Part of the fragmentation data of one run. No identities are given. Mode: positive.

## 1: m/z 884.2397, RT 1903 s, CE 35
strong (>30%): 866.406 864.617 869.048 867.357
medium (5-30%): 869.802 861.333 862.118 863.088 846.919 871.504 855.310 841.555 840.626 856.251

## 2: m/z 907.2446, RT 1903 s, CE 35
strong (>30%): 887.029 890.575 874.172 894.820 892.009
medium (5-30%): 874.858

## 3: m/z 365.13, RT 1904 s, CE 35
strong (>30%): 347.117 247.043
medium (5-30%): 329.204 229.151 292.210 256.135 245.107 348.155 271.055 274.169
weak (<5%): 311.171 355.871 203.170 275.166

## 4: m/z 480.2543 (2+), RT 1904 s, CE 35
strong (>30%): 462.091 396.374
medium (5-30%): 437.795 470.738 452.909 426.177 438.445 444.421 443.789 471.418
weak (<5%): 429.175 317.995

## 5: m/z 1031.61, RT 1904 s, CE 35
strong (>30%): 1013.600 1016.579
medium (5-30%): 1004.586 1008.632 1011.610 999.685 1010.634 1002.522 1014.593 1001.431 1007.472 994.741 992.598 1000.606

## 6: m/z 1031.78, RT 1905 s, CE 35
strong (>30%): 1016.709 1013.724 1010.795 992.646
medium (5-30%): 1005.672 1007.771 982.488 1011.625 1008.823 1014.705 1019.825 1017.509 1001.821

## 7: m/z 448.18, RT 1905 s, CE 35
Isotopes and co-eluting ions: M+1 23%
strong (>30%): 268.143 430.251 412.090
medium (5-30%): 250.143 440.844 426.266 291.937 232.143 364.315
weak (<5%): 129.991 177.905 274.199 301.230 299.080

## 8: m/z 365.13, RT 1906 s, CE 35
strong (>30%): 347.220 247.040 329.201
medium (5-30%): 229.142 292.161 348.251 245.014
weak (<5%): 230.075 270.282 301.196 256.167 274.073 144.007 311.321

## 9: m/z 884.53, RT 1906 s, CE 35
strong (>30%): 869.138 871.532 866.530 869.949 864.996
medium (5-30%): 861.550 862.694 867.408 864.053 851.055 853.337 856.760 859.338 854.230

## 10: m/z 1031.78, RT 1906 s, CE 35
strong (>30%): 1013.843 1010.902 984.428 1008.757 1001.838 1016.828 986.575 992.772
medium (5-30%): 972.596 1003.047 999.794 998.719 1014.758

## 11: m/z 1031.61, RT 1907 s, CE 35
strong (>30%): 1013.511 1016.547 1010.700
medium (5-30%): 1008.839 998.455 1011.751 995.458 1014.557 1005.729 1004.501 992.680 1001.600 987.768 993.763

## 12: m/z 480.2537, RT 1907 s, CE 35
strong (>30%): 462.124 396.270
medium (5-30%): 438.082 426.322 444.151 470.982 452.891
weak (<5%): 398.998 317.960

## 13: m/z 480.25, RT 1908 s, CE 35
strong (>30%): 462.202 396.229
medium (5-30%): 426.193 444.258 438.157 470.788 452.756 318.178
weak (<5%): 300.196 467.990 471.437

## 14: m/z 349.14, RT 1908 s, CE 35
strong (>30%): 331.139 332.235 229.176
medium (5-30%): 246.994 276.086 270.931 313.130 283.250 339.968 202.119 173.114 184.030 217.140 187.061

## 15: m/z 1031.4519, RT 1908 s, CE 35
strong (>30%): 1016.635 1013.641 1009.070 995.706
medium (5-30%): 1008.263 981.767 1010.116 1002.671 1010.719 992.703 979.927 1004.893

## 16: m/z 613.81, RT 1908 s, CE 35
strong (>30%): 595.292 596.347
medium (5-30%): 599.888 403.319 586.324 570.678 577.852 452.219 402.287 540.611 571.426 601.314 559.405 535.239

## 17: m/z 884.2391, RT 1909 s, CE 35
strong (>30%): 869.063 871.583
medium (5-30%): 858.408 863.926 845.956 856.179 843.510 837.416 862.363 865.238 869.982

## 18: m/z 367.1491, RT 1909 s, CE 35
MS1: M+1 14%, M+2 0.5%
strong (>30%): 349.167
medium (5-30%): 331.151 229.186
weak (<5%): 271.047

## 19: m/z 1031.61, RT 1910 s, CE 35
strong (>30%): 1016.635 1013.651 1011.625
medium (5-30%): 1008.709 999.752 1004.409 1007.353 1005.676 1002.818 996.380 992.520 994.810 1014.729 976.381

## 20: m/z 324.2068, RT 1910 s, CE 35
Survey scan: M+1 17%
strong (>30%): 268.125
medium (5-30%): 306.189
weak (<5%): 212.119

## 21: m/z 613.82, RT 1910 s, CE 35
strong (>30%): 595.362
medium (5-30%): 403.199 596.367 532.799 451.385 578.451 434.518 554.045 222.959 577.397 565.414 385.316 422.214 384.391

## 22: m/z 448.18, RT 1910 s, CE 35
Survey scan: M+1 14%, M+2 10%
strong (>30%): 268.126 430.241 250.087
medium (5-30%): 412.184 429.469 439.995 400.431 366.813
weak (<5%): 388.759 300.295 173.035 359.104 159.819 344.382

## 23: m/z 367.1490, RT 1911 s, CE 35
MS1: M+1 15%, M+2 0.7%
strong (>30%): 349.132
medium (5-30%): 331.139 229.101
weak (<5%): 271.166

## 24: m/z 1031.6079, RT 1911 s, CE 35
strong (>30%): 1013.516 1010.781 1014.240 1016.730 1002.231 1008.932 995.739
medium (5-30%): 1012.114 1007.932 992.901 1016.127 999.735 995.005 1011.407

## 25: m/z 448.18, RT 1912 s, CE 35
strong (>30%): 268.126 430.243 250.105
medium (5-30%): 438.978 411.963 394.224 232.125 414.938 421.265 285.742 148.101 374.278 209.087
weak (<5%): 439.869

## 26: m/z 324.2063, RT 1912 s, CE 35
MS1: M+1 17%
strong (>30%): 268.158
medium (5-30%): 306.129
weak (<5%): 212.132

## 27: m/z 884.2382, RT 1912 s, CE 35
strong (>30%): 868.978 866.415 871.447 864.664
medium (5-30%): 862.200 869.976 854.424 865.539 848.012 857.153 851.133 867.316 846.025 860.473

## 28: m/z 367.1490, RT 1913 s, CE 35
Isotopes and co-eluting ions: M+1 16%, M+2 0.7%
strong (>30%): 349.163
medium (5-30%): 331.155 229.104
weak (<5%): 271.126

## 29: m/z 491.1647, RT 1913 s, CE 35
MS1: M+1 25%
strong (>30%): 329.199 371.209 473.147 455.245
medium (5-30%): 312.204
weak (<5%): 437.206 474.282 227.121

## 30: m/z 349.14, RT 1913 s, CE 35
strong (>30%): 331.092 229.070 332.072
medium (5-30%): 276.143 216.863 258.124 270.924 313.238 202.147 283.157 247.053 210.028 314.085 223.110

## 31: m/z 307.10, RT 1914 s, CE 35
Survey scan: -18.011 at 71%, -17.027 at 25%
strong (>30%): 288.980 243.037
medium (5-30%): 271.135 144.925 215.212 253.013 260.884 289.894 217.179 258.748 279.011 224.949
weak (<5%): 208.791 163.052

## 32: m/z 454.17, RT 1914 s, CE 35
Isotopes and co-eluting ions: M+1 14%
strong (>30%): 146.079 436.330
medium (5-30%): 430.213 274.273 408.120 275.319 435.153 176.992 409.474 288.929 339.181
weak (<5%): 373.237 296.080 323.392

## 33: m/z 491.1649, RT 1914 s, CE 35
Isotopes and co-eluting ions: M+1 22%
strong (>30%): 329.125 371.143 473.118 455.165
weak (<5%): 312.198 227.135 437.225 419.261

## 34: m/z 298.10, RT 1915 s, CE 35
strong (>30%): 136.022
medium (5-30%): 289.051 207.961 163.002 280.125
weak (<5%): 145.016

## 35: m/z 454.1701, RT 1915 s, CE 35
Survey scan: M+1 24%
strong (>30%): 145.972
medium (5-30%): 436.271 274.075 276.273 444.497 435.143 393.372
weak (<5%): 307.881 395.354 394.708 334.108 292.295 445.435 363.045

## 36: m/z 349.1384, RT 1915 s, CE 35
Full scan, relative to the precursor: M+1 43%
strong (>30%): 331.151 332.139 229.135 276.196
medium (5-30%): 210.045 313.227 202.125 271.144 258.121 247.137
weak (<5%): 303.134 217.176 219.111 301.076

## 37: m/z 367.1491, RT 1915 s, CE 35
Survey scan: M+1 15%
strong (>30%): 351.127
medium (5-30%): 333.261 349.238
weak (<5%): 229.156 231.135

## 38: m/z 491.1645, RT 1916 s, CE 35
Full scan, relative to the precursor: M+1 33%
strong (>30%): 329.173 371.143 473.127 455.174
weak (<5%): 312.116 367.236 347.298 474.284 395.320 437.091 419.168

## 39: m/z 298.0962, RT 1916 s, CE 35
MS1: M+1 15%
strong (>30%): 135.927
medium (5-30%): 289.022 280.200 162.876
weak (<5%): 207.921 144.833

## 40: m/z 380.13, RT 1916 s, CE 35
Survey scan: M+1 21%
strong (>30%): 362.114
medium (5-30%): 236.170

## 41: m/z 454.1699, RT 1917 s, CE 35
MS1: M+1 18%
strong (>30%): 145.936
medium (5-30%): 436.171 435.332
weak (<5%): 292.132 274.127 308.043 437.129

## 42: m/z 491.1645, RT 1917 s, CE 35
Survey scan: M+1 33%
strong (>30%): 474.296 330.191 372.242 329.077 473.577 456.355 371.171
medium (5-30%): 408.244 455.731 482.692 359.231 438.532 313.061 437.898

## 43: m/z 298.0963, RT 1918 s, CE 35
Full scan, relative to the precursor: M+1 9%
strong (>30%): 135.947
medium (5-30%): 162.870
weak (<5%): 288.989 144.885

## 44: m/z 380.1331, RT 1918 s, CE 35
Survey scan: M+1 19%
strong (>30%): 362.126
medium (5-30%): 236.120
weak (<5%): 289.840 320.154

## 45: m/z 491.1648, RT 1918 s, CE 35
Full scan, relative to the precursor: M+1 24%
strong (>30%): 329.135 474.186 473.166 330.218 371.115 372.163 456.221 455.234
medium (5-30%): 408.282 312.144
weak (<5%): 438.232 313.208 475.273 359.158

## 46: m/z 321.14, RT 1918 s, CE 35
strong (>30%): 303.243

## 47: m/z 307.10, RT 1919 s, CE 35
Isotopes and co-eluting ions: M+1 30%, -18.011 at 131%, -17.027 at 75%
strong (>30%): 289.017 243.179
medium (5-30%): 271.001 215.111 261.149 262.171 145.007 253.023 240.763
weak (<5%): 225.076 247.018 212.991 169.163 279.196

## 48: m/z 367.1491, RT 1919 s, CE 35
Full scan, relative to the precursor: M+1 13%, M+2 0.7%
strong (>30%): 350.138
medium (5-30%): 349.183 332.177 230.118
weak (<5%): 272.092 229.087

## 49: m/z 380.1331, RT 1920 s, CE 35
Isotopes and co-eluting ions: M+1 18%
strong (>30%): 362.172
medium (5-30%): 236.132
weak (<5%): 290.169

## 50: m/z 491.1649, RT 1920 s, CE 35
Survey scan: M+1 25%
strong (>30%): 474.275 330.225 372.288 456.307
medium (5-30%): 329.065 408.056 473.173 312.196 438.214 377.131
weak (<5%): 347.286 368.259 475.328 281.084

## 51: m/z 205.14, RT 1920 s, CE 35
strong (>30%): 186.933 168.942 188.076
medium (5-30%): 138.873 144.904 126.971 150.926 156.896 177.061 143.955 163.099 113.866 140.821
weak (<5%): 97.085

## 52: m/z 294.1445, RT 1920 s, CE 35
strong (>30%): 276.163 277.096
medium (5-30%): 204.970 284.788
weak (<5%): 234.144 249.104 177.173

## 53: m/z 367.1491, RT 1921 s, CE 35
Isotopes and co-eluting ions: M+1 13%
strong (>30%): 350.163
medium (5-30%): 332.260 349.315 230.174
weak (<5%): 272.109 229.099

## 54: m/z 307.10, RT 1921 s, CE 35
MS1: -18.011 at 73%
strong (>30%): 289.023 243.144 261.037
medium (5-30%): 215.084 271.005 278.877 126.916 228.847 241.046 259.078 211.049
weak (<5%): 288.054 225.100 162.987

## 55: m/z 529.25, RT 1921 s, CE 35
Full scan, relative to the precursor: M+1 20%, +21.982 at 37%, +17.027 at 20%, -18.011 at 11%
strong (>30%): 367.169 511.440 493.287
medium (5-30%): 510.795 349.091 247.179 409.181 311.366 313.014 474.981 520.061 505.253 460.060 355.418

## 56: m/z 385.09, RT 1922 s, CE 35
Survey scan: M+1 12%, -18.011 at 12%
strong (>30%): 294.967 367.207 324.998 348.970 276.982
medium (5-30%): 259.161 265.029 331.003 336.902
weak (<5%): 306.789 376.458 257.300 279.053 215.249

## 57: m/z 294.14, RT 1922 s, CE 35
strong (>30%): 276.143 277.191 204.897
weak (<5%): 272.803 177.035 285.152 248.112 230.275 200.143 249.101

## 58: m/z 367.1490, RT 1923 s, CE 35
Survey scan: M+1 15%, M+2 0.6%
strong (>30%): 350.172
medium (5-30%): 349.177 332.242 230.068
weak (<5%): 229.074 272.154

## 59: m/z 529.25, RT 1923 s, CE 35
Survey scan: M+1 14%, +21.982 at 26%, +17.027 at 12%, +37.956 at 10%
strong (>30%): 367.167 511.178
medium (5-30%): 441.343 512.302 409.303 321.117 331.075 349.152 229.133 439.260 483.172 230.243 292.252 340.203

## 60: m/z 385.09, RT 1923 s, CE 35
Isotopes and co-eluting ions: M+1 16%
strong (>30%): 294.982 367.219 325.016 349.071 276.999
medium (5-30%): 337.078 258.940 376.090 253.213 318.970 303.294
weak (<5%): 307.223 339.249 288.966

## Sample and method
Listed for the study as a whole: food metagenome, blank sample
Instrument: LTQ-FT (Thermo Fisher Scientific)
Sample: organism: food metagenome; food: Honey
Study: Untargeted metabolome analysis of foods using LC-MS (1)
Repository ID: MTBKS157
